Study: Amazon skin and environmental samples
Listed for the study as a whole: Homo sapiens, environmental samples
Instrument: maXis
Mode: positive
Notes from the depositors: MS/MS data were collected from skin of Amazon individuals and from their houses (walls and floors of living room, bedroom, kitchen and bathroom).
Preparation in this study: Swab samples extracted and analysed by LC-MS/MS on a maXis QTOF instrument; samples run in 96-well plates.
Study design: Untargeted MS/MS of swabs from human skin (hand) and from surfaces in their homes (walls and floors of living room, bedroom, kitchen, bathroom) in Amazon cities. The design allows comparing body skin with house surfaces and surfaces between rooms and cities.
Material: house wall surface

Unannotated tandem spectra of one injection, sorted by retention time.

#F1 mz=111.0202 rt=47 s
very strong (>70%) | 99.0111
strong (30-70%) | 87.0012	90.0104	93.0477	96.0108	100.0317
medium (10-30%) | 101.0603	104.9971
weak (<10%) | 86.0469	99.1192

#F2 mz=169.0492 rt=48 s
very strong (>70%) | 141.0562	169.0479
strong (30-70%) | 94.0323	98.9550	107.0853	109.0382	120.0915	123.0794	131.9842	145.0132	150.0492	151.0932
medium (10-30%) | 125.0879	152.0797

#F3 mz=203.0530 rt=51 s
very strong (>70%) | 203.0539
strong (30-70%) | 167.0689
medium (10-30%) | 85.0319	96.0867	126.0440	128.0220	137.0333	145.0506	157.1430	182.0681	184.0774	185.1146	187.0999	187.1434

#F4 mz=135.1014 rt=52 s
very strong (>70%) | 89.0583	135.0995
strong (30-70%) | 113.0286
medium (10-30%) | 93.0764	117.0650	117.0898	124.9878

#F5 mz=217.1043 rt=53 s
very strong (>70%) | 217.1044
medium (10-30%) | 143.9965	154.0595	173.1193	183.1040
weak (<10%) | 99.0795	127.0730	139.0725	155.1065	163.0809	181.0907	194.0706	194.9440	199.1046

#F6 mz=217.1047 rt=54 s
very strong (>70%) | 217.1047
medium (10-30%) | 135.0834	141.0475	171.1059	181.1170
weak (<10%) | 99.0835	146.0122	158.0822	172.1372	173.0801	181.0796	183.1030	199.1001	203.0512

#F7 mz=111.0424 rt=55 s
very strong (>70%) | 111.0433
medium (10-30%) | 99.0109	102.0359
weak (<10%) | 82.0268	87.0029

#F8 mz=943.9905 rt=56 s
very strong (>70%) | 943.9876
medium (10-30%) | 186.9666	295.0413	302.9475	308.9807	312.1479	314.9676	394.8696	490.4812	509.2191	565.9550	616.6493	670.5726	785.2048

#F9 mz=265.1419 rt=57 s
very strong (>70%) | 265.1408
strong (30-70%) | 85.0668	116.0756	123.0770	136.0716	191.0362	205.0192	219.1427	241.0664	247.1823	249.1535
medium (10-30%) | 183.0701	200.0370	206.0709

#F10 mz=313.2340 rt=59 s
very strong (>70%) | 313.2362
medium (10-30%) | 83.0491	95.0838	183.0987	199.1005	207.1040	225.0770	227.0798	237.1530	253.0079	253.0585	255.1405	289.0619	303.2936

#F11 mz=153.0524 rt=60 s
very strong (>70%) | 153.0542
strong (30-70%) | 95.0838	107.0893	113.0329	125.0600	126.0703	129.0294	130.0251	136.1017	143.0415
medium (10-30%) | 93.0323	95.0508	125.1011	135.1155

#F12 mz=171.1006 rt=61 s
very strong (>70%) | 87.0438	153.0937	171.0999
strong (30-70%) | 93.0707	97.0655	101.0223	107.0838	109.0797	114.0900	118.0544	125.0955	144.0466	157.0697	160.0436

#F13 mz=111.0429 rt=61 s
very strong (>70%) | 111.0447
medium (10-30%) | 77.9975	87.0048	95.0489	99.0103

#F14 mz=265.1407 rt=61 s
very strong (>70%) | 265.1401
strong (30-70%) | 184.0720	187.1162	219.1191	246.2081	247.1316	249.1585
medium (10-30%) | 83.0237	99.0439	161.1320	181.1251	204.9992	220.1326	223.0980

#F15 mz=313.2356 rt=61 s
very strong (>70%) | 313.2347
medium (10-30%) | 135.0854	147.1169	157.0810	162.0721	169.0680	174.1043	183.0968	206.9794	293.0879	293.2104	294.2223	298.0368	311.1442

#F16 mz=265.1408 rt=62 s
very strong (>70%) | 265.1426
medium (10-30%) | 123.1168	144.0562	158.9891	164.0803	189.1231	190.0648	192.0956	203.1420	207.1086	225.0950	234.1228	245.0865	247.0136

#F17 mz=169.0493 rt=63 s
very strong (>70%) | 169.0475
medium (10-30%) | 101.0204	107.0832	115.9985	120.0044	139.9814	140.0392	141.0527	150.0638	151.0444	151.0757	151.9718	154.0152	157.0349

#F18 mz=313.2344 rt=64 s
very strong (>70%) | 143.1082	157.0823	313.2348
strong (30-70%) | 95.0858	97.0675	103.0446	126.0413	131.1041	180.0886	183.0988	190.0675	199.0935	226.0147	254.1034

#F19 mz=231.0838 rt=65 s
very strong (>70%) | 231.0842
strong (30-70%) | 81.0718	172.0966
medium (10-30%) | 86.0599	118.0480	152.0405	155.0755	168.0435	183.1482	187.1175	191.0693	195.0651	207.1340	208.0678

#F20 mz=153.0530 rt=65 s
very strong (>70%) | 153.0546
strong (30-70%) | 88.0203	93.0343	97.1028	107.0441	107.0826	111.0444	113.0181	115.0562	125.0602	126.0614	135.0994	137.0614	143.0582

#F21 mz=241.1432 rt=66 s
very strong (>70%) | 147.9839	177.0574	179.0682	183.0979	188.0966	191.0335	201.0543	205.1673
strong (30-70%) | 99.0440	135.0439	144.9644	164.1211	167.9816	170.0311

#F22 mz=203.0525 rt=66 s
very strong (>70%) | 203.0546
strong (30-70%) | 125.0923
medium (10-30%) | 113.9627	127.0424	141.0921	144.1040	149.1276	151.0468	158.0955	167.1067	173.0122	182.0682	185.0958	193.0916

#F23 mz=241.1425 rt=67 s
very strong (>70%) | 181.1198	183.1007	241.1385
strong (30-70%) | 93.0707	95.0528	123.0837	127.1149	149.1058	159.1195	163.1093	164.1363	183.1750	187.0537	223.1546

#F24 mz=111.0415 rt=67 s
very strong (>70%) | 111.0440
strong (30-70%) | 96.0088
medium (10-30%) | 88.0222	91.0507	97.0303	99.0114

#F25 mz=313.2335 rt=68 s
very strong (>70%) | 313.2347
strong (30-70%) | 121.1067	124.0495	157.0860	176.9648	189.1259	199.1159	215.1499	227.0679	241.0881	257.2568	259.2119	300.0584	311.2250

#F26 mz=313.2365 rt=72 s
very strong (>70%) | 149.0644	151.0370	183.0984	313.2372
strong (30-70%) | 95.0489	96.0516	137.1357	149.0960	157.0845	167.0860	171.0851	213.0524	216.1043	223.0564

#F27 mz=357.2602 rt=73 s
very strong (>70%) | 357.2635
strong (30-70%) | 183.0960	355.2805
medium (10-30%) | 167.1014	172.1085	191.1103	192.8346	215.0914	224.0939	227.0648	239.0888	243.0180	249.1020	353.0396

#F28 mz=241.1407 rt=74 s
very strong (>70%) | 183.0988	187.0808	241.1402
strong (30-70%) | 109.0423	143.0748	170.0699	170.1036	179.1080	181.0491	183.1427	207.1768	222.1251	226.0743	230.1156

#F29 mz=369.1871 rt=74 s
very strong (>70%) | 181.0823	207.0995	209.0791
strong (30-70%) | 158.0804	183.0679	183.0982	184.1017	187.0801	195.0662	198.0764	210.0692	211.0935	241.1898	367.2144

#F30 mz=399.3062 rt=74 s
very strong (>70%) | 239.0909	399.3035
strong (30-70%) | 106.0468	182.0600	199.0710	223.0882	225.0256	225.1053	241.1336	255.1215	257.0080	303.0133	342.1173
medium (10-30%) | 184.0181

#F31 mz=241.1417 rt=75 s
very strong (>70%) | 99.0439	181.1225	207.1327	241.1411
strong (30-70%) | 85.1016	89.0566	98.1064	125.9520	137.0543	181.0850	183.0954	195.0385	220.0678	223.0409

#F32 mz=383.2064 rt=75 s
very strong (>70%) | 183.1006
strong (30-70%) | 133.0873	149.0985	181.0850	190.0675	199.0962	206.9995	209.9733	223.0945	225.1093	229.0884	236.0156	335.0792
medium (10-30%) | 95.0528

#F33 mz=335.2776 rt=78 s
very strong (>70%) | 137.0566	139.0444	183.1036	191.0829	299.1085	301.2164	335.2761
strong (30-70%) | 89.0566	133.0850	145.0481	156.1393	199.0625	244.8841	249.1083

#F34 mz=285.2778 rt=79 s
very strong (>70%) | 285.2804
strong (30-70%) | 103.0747	123.0836	157.0771	185.0504	196.0279	209.1874	237.1162	243.1759	261.0631	264.0963	266.0958	267.1642	267.2020

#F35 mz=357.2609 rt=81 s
very strong (>70%) | 357.2608
strong (30-70%) | 157.0797	209.0495
medium (10-30%) | 87.0419	183.1045	198.0092	199.0949	201.0786	224.1117	237.0489	255.0833	277.1112	353.1441	355.2826

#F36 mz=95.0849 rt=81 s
very strong (>70%) | 95.0848
strong (30-70%) | 82.5371

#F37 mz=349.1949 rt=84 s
very strong (>70%) | 347.1837	349.1900
strong (30-70%) | 141.0512	151.0957	151.1128	172.1295	179.0735	181.0502	183.0986	190.0647	195.0079	235.0545	252.1486	334.3009

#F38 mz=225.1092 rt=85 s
very strong (>70%) | 225.1106
medium (10-30%) | 99.0445	107.0873	123.0842	137.0962	137.9658	159.9682	174.9710	178.0798	183.0969	191.1131	200.9783	206.0908	223.0951

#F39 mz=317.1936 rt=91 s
very strong (>70%) | 157.0834
medium (10-30%) | 125.0966	167.0345	179.1052	182.0599	183.0999	187.0780	187.2384	203.0539	227.1066	229.9737	274.0617	281.0996	301.1679

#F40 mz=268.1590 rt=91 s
very strong (>70%) | 189.1201
strong (30-70%) | 123.0769	124.0471	127.0744	135.1038	150.0660	152.0427	161.0309	161.0965	167.1502	207.1423	221.0773	221.1157	245.0146

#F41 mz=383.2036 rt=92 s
very strong (>70%) | 183.0997	223.0922	225.1134
strong (30-70%) | 109.1045	191.0690	198.0791	203.0521	212.1015	221.0891	241.1217	299.1152	327.1566	338.0659
medium (10-30%) | 181.0800

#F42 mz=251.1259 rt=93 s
very strong (>70%) | 251.1229
strong (30-70%) | 93.0687	215.1264
medium (10-30%) | 111.1197	113.0582	125.0952	137.0682	139.0444	143.1080	161.1319	189.0055	192.0845	233.0744	234.0801

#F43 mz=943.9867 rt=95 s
very strong (>70%) | 943.9821
strong (30-70%) | 185.0834	270.0515	338.0551	341.1692	342.9709	419.1192	478.1221	485.5011	531.5255	566.8681	585.9785	674.0934	682.9174

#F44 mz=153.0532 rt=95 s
very strong (>70%) | 135.1008	153.0536
strong (30-70%) | 89.0566	94.0629	95.0469	106.9988	131.0494	137.0589	147.0904	151.0369
medium (10-30%) | 107.0831	107.9613	111.9680	137.1823

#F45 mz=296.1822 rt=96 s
very strong (>70%) | 183.0988
medium (10-30%) | 85.0667	129.0271	141.1763	171.1006	197.1234	239.2385	254.0270	257.0429	257.2476	268.1632	273.0654	277.1840	294.2471

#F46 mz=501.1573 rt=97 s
very strong (>70%) | 501.1595
strong (30-70%) | 143.1104	162.9464	167.0423	195.0633	208.0733	225.0710	243.0922	245.0707	251.1203	300.1580	338.1098	380.1399	453.0132

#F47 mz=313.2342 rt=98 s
very strong (>70%) | 183.0989
strong (30-70%) | 95.0798	153.0937	180.0323	183.0636	184.9361	193.1632	206.0765	212.1740	222.0865	235.1397	275.2020	289.1226	313.2368

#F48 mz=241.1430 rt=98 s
very strong (>70%) | 124.9877	167.1091	183.0212	183.1010	209.0523	241.1454
strong (30-70%) | 111.0799	127.1507	133.0895	138.9506	171.1110	180.0270	182.0814	207.1234

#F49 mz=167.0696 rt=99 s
very strong (>70%) | 167.0682
medium (10-30%) | 84.9568	107.0978	116.0584	123.0380	133.0551	136.0483	139.0256	141.0550	143.9941	148.0177	149.1421	151.0051	156.0672

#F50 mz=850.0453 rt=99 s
very strong (>70%) | 807.9891
strong (30-70%) | 675.9888
medium (10-30%) | 153.0913	242.0303	251.0101	303.1447	398.0996	563.9938	631.6132	687.1943	689.2075	808.9916	847.2961	850.0534

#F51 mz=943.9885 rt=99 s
very strong (>70%) | 943.9860
strong (30-70%) | 169.0550	378.0768	383.9480	385.9685	446.0710	451.9856	456.8932	538.8748	580.9075	850.8240	901.1144
medium (10-30%) | 535.9667	590.6315

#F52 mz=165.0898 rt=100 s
very strong (>70%) | 165.0892
strong (30-70%) | 93.0323	107.0831	121.1000	123.0792	125.9921	137.0961	138.1029	142.9725	149.0887	150.9758	153.0273
medium (10-30%) | 138.1269	147.0783

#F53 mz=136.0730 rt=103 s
very strong (>70%) | 136.0747
strong (30-70%) | 93.0726	95.0896	109.1033	113.0245	124.0096

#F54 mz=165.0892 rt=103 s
very strong (>70%) | 165.0878
strong (30-70%) | 119.0895	119.9761	133.0644	137.0544	141.9736	142.1087	143.0368	147.1194	149.0548	149.1034
medium (10-30%) | 121.0476	123.0727	125.9855

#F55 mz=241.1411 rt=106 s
very strong (>70%) | 181.0848	241.1423
strong (30-70%) | 135.0923	151.1175	159.1218	172.0589	181.1250	183.0511	207.1380	210.1028	217.0551	219.0513	223.1305	225.1495

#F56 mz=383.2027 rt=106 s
very strong (>70%) | 183.0968	225.1094
strong (30-70%) | 209.0794	223.0959
medium (10-30%) | 181.0812	207.1022	225.0638	241.0878	257.0715	259.0548	284.0709	309.1658	331.2325	361.1425

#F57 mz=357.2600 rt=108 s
very strong (>70%) | 357.2589
strong (30-70%) | 260.1150
medium (10-30%) | 109.0650	160.1014	181.0795	183.0977	197.0807	199.1045	224.0699	235.1214	267.1159	269.0494	292.1559	315.0239

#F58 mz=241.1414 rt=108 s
very strong (>70%) | 181.0578	241.1420
strong (30-70%) | 89.0659	123.0847	125.0973	134.0914	137.0227	163.0251	164.1209	170.0750	199.0653	205.0162	218.0169	223.0653

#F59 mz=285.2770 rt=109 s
very strong (>70%) | 285.2801
strong (30-70%) | 125.0979	133.1010	141.0866	151.0443	170.0750	171.0513	181.1197	199.0961	267.1550	268.2675
medium (10-30%) | 181.0849	187.0400	252.1990

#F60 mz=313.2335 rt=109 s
very strong (>70%) | 313.2341
strong (30-70%) | 149.0589	209.1242
medium (10-30%) | 97.0322	100.0833	119.0892	123.0848	171.1033	179.0814	189.1284	196.1032	226.0653	229.1455	254.1031
